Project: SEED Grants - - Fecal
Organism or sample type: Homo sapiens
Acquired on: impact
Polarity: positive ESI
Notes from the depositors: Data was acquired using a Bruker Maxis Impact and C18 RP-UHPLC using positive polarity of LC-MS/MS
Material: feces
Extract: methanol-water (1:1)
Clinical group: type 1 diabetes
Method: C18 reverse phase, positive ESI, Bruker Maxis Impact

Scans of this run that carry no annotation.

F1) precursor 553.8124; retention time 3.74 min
**over 33%** 89.0566 133.0813
**8 to 33%** 87.0410 111.0398 131.0657 134.0844 137.0553 155.0648 177.1063 195.1162 199.0890 239.1420 243.1136 261.1231 283.1657 305.1463 349.1723 393.1965 437.2204 481.2467
**up to 8%** 113.0560 151.0921

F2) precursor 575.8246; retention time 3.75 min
**over 33%** 89.0564 133.0811 177.1061
**8 to 33%** 87.0409 111.0398 113.0554 131.0657 137.0547 155.0649 195.1163 199.0894 217.0970 239.1407 243.1141 261.1214 283.1653 287.1398 305.1464 349.1710 393.1958 437.2208 481.2460

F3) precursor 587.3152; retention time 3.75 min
**over 33%** 89.0565 133.0810 177.1062
**8 to 33%** 87.0409 111.0397 137.0546 155.0650 195.1160 199.0893 217.0972 239.1406 243.1143 261.1222 283.1654 287.1393 305.1469 331.1641 349.1717 393.1967 437.2212 481.2457 564.2731

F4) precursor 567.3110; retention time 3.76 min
**over 33%** 89.0564 133.0810 564.2725 564.7747
**8 to 33%** 87.0408 111.0395 113.0553 134.0846 137.0546 155.0650 177.1060 195.1161 199.0891 239.1410 243.1146 287.1393 305.1463 349.1711 393.1977 437.2207 481.2457 565.2735

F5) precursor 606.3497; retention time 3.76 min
**over 33%** 89.0564 133.0811 177.1061
**8 to 33%** 87.0408 111.0398 137.0547 155.0649 195.1161 199.0895 217.0973 239.1407 243.1142 261.1221 283.1655 287.1391 305.1468 331.1638 349.1716 393.1968 437.2207 481.2467 586.2849

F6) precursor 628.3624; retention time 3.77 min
**over 33%** 89.0564 133.0810 177.1060
**8 to 33%** 87.0410 111.0401 155.0649 181.0433 195.1159 239.1409 243.1140 261.1221 283.1659 287.1388 305.1468 327.1909 331.1642 349.1714 375.1880 393.1964 437.2211 481.2463 525.2697

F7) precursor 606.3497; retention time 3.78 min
**over 33%** 89.0564 133.0810 177.1058
**8 to 33%** 87.0409 111.0398 137.0546 155.0646 195.1157 199.0892 217.0970 239.1404 243.1139 261.1219 283.1655 287.1388 305.1467 331.1642 349.1711 393.1957 437.2209 481.2457 586.2844

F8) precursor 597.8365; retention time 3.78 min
**over 33%** 89.0563 133.0809 177.1056
**8 to 33%** 87.0408 111.0396 131.0652 134.0846 137.0548 155.0645 195.1158 199.0890 239.1404 243.1140 261.1215 283.1650 287.1388 305.1466 331.1636 349.1706 393.1958 437.2207 481.2451

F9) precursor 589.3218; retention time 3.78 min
**over 33%** 89.0564 133.0810 586.2850 586.7859
**8 to 33%** 87.0407 111.0395 113.0554 137.0545 155.0647 177.1060 199.0892 243.1143 261.1219 287.1390 305.1461 331.1636 349.1704 393.1959 437.2216 481.2455 525.2695 587.2875

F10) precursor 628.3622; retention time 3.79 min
**over 33%** 89.0565 133.0810 177.1059
**8 to 33%** 87.0407 111.0399 137.0546 155.0648 195.1158 199.0893 217.0972 239.1406 243.1137 261.1219 283.1652 287.1393 305.1465 331.1634 349.1711 393.1958 437.2208 481.2454 525.2701

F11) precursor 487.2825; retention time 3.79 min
**over 33%** 87.0406 89.0564 133.0812 177.1053 180.0952
**8 to 33%** 99.0399 111.0399 122.0609 129.0511 144.0742 155.0651 166.0836 261.1217 316.1554 349.1683 391.1797 393.1942 435.2082 437.2180 481.2464 484.2891 485.2232

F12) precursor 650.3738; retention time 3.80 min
**over 33%** 89.0563 133.0809 177.1058
**8 to 33%** 87.0408 111.0397 155.0647 195.1158 239.1404 243.1139 261.1219 283.1653 287.1386 305.1461 327.1894 331.1630 349.1710 375.1884 393.1956 437.2203 481.2452 525.2702
**up to 8%** 221.1302
